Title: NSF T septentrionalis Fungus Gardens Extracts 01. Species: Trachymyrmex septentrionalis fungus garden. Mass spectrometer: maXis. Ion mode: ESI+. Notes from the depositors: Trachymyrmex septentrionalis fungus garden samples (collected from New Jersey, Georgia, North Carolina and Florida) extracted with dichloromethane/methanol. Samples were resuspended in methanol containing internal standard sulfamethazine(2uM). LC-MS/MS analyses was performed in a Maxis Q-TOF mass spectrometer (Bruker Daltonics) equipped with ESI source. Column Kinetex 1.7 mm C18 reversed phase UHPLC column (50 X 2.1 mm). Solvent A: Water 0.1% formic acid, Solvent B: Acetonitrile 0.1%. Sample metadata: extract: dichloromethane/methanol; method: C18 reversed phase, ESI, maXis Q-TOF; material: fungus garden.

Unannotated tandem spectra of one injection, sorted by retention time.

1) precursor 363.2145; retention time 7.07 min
m/z 191.021 | rel_int 8; m/z 198.136 | rel_int 13; m/z 219.131 | rel_int 8; m/z 227.023 | rel_int 10; m/z 231.103 | rel_int 14; m/z 235.077 | rel_int 11; m/z 258.074 | rel_int 9; m/z 269.111 | rel_int 12; m/z 287.984 | rel_int 12; m/z 339.243 | rel_int 11; m/z 343.306 | rel_int 10; m/z 357.215 | rel_int 10; m/z 361.319 | rel_int 100; m/z 361.374 | rel_int 10

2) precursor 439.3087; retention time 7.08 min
m/z 184.076 | rel_int 100; m/z 185.133 | rel_int 42; m/z 207.115 | rel_int 38; m/z 215.146 | rel_int 39; m/z 231.182 | rel_int 45; m/z 238.177 | rel_int 61; m/z 254.972 | rel_int 44; m/z 258.168 | rel_int 44; m/z 261.183 | rel_int 51; m/z 270.219 | rel_int 52; m/z 310.210 | rel_int 43; m/z 358.207 | rel_int 36; m/z 415.170 | rel_int 64; m/z 437.312 | rel_int 44

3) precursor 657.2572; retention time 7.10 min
m/z 184.071 | rel_int 78; m/z 313.119 | rel_int 62; m/z 369.179 | rel_int 53; m/z 543.187 | rel_int 100; m/z 553.247 | rel_int 56; m/z 570.250 | rel_int 82; m/z 571.253 | rel_int 53; m/z 595.256 | rel_int 40; m/z 598.239 | rel_int 37; m/z 611.276 | rel_int 36; m/z 623.326 | rel_int 43; m/z 639.251 | rel_int 47; m/z 655.276 | rel_int 84; m/z 655.412 | rel_int 37

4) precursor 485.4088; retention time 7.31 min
m/z 195.066 | rel_int 20; m/z 199.029 | rel_int 21; m/z 211.105 | rel_int 26; m/z 222.139 | rel_int 19; m/z 229.142 | rel_int 18; m/z 285.105 | rel_int 29; m/z 335.232 | rel_int 24; m/z 399.150 | rel_int 21; m/z 422.303 | rel_int 20; m/z 449.388 | rel_int 100; m/z 450.400 | rel_int 31; m/z 467.378 | rel_int 25; m/z 468.423 | rel_int 26; m/z 485.406 | rel_int 47

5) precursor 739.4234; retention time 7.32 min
m/z 184.074 | rel_int 9; m/z 185.076 | rel_int 4; m/z 198.983 | rel_int 4; m/z 342.101 | rel_int 4; m/z 385.337 | rel_int 8; m/z 465.711 | rel_int 5; m/z 531.565 | rel_int 4; m/z 532.170 | rel_int 4; m/z 551.503 | rel_int 4; m/z 736.453 | rel_int 4; m/z 737.368 | rel_int 4; m/z 737.427 | rel_int 4; m/z 737.464 | rel_int 6; m/z 739.425 | rel_int 100

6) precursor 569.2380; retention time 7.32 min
m/z 184.076 | rel_int 8; m/z 185.086 | rel_int 9; m/z 189.122 | rel_int 7; m/z 192.001 | rel_int 8; m/z 232.175 | rel_int 7; m/z 294.205 | rel_int 8; m/z 488.363 | rel_int 7; m/z 502.348 | rel_int 9; m/z 509.178 | rel_int 11; m/z 519.205 | rel_int 9; m/z 525.263 | rel_int 7; m/z 567.385 | rel_int 7; m/z 567.416 | rel_int 11; m/z 569.233 | rel_int 100

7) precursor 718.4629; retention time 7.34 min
m/z 184.074 | rel_int 100; m/z 185.081 | rel_int 25; m/z 192.110 | rel_int 13; m/z 194.998 | rel_int 13; m/z 222.121 | rel_int 13; m/z 232.165 | rel_int 13; m/z 261.166 | rel_int 14; m/z 317.190 | rel_int 14; m/z 333.191 | rel_int 13; m/z 402.225 | rel_int 12; m/z 446.716 | rel_int 13; m/z 448.365 | rel_int 12; m/z 501.388 | rel_int 13; m/z 656.287 | rel_int 12

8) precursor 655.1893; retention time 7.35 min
m/z 578.239 | rel_int 6; m/z 595.165 | rel_int 100; m/z 596.175 | rel_int 30; m/z 597.167 | rel_int 67; m/z 598.163 | rel_int 17; m/z 599.166 | rel_int 17; m/z 607.269 | rel_int 7; m/z 626.144 | rel_int 12; m/z 627.187 | rel_int 7; m/z 628.146 | rel_int 7; m/z 630.139 | rel_int 6; m/z 653.292 | rel_int 15; m/z 653.477 | rel_int 6; m/z 655.189 | rel_int 13

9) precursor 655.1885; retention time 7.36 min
m/z 593.269 | rel_int 20; m/z 594.266 | rel_int 11; m/z 595.169 | rel_int 100; m/z 595.260 | rel_int 14; m/z 596.166 | rel_int 40; m/z 597.164 | rel_int 59; m/z 598.167 | rel_int 20; m/z 599.167 | rel_int 21; m/z 607.269 | rel_int 16; m/z 626.147 | rel_int 28; m/z 628.151 | rel_int 17; m/z 653.297 | rel_int 89; m/z 653.441 | rel_int 27; m/z 653.495 | rel_int 20

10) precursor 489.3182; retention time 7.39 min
m/z 207.146 | rel_int 17; m/z 211.104 | rel_int 15; m/z 231.207 | rel_int 16; m/z 239.964 | rel_int 16; m/z 240.182 | rel_int 14; m/z 247.165 | rel_int 14; m/z 301.266 | rel_int 14; m/z 314.338 | rel_int 16; m/z 332.136 | rel_int 15; m/z 443.311 | rel_int 14; m/z 450.381 | rel_int 22; m/z 471.314 | rel_int 87; m/z 472.309 | rel_int 36; m/z 489.313 | rel_int 100

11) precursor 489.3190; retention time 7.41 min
m/z 189.092 | rel_int 16; m/z 189.170 | rel_int 19; m/z 203.144 | rel_int 18; m/z 213.131 | rel_int 20; m/z 268.171 | rel_int 21; m/z 273.180 | rel_int 18; m/z 310.319 | rel_int 17; m/z 354.232 | rel_int 15; m/z 407.334 | rel_int 27; m/z 422.268 | rel_int 15; m/z 424.001 | rel_int 19; m/z 471.331 | rel_int 36; m/z 487.363 | rel_int 47; m/z 489.325 | rel_int 100

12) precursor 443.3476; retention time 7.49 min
m/z 171.117 | rel_int 72; m/z 189.164 | rel_int 71; m/z 199.143 | rel_int 52; m/z 203.174 | rel_int 55; m/z 209.147 | rel_int 52; m/z 247.083 | rel_int 57; m/z 291.175 | rel_int 52; m/z 383.284 | rel_int 54; m/z 405.315 | rel_int 84; m/z 407.324 | rel_int 72; m/z 423.324 | rel_int 100; m/z 424.323 | rel_int 59; m/z 425.328 | rel_int 85; m/z 441.339 | rel_int 71
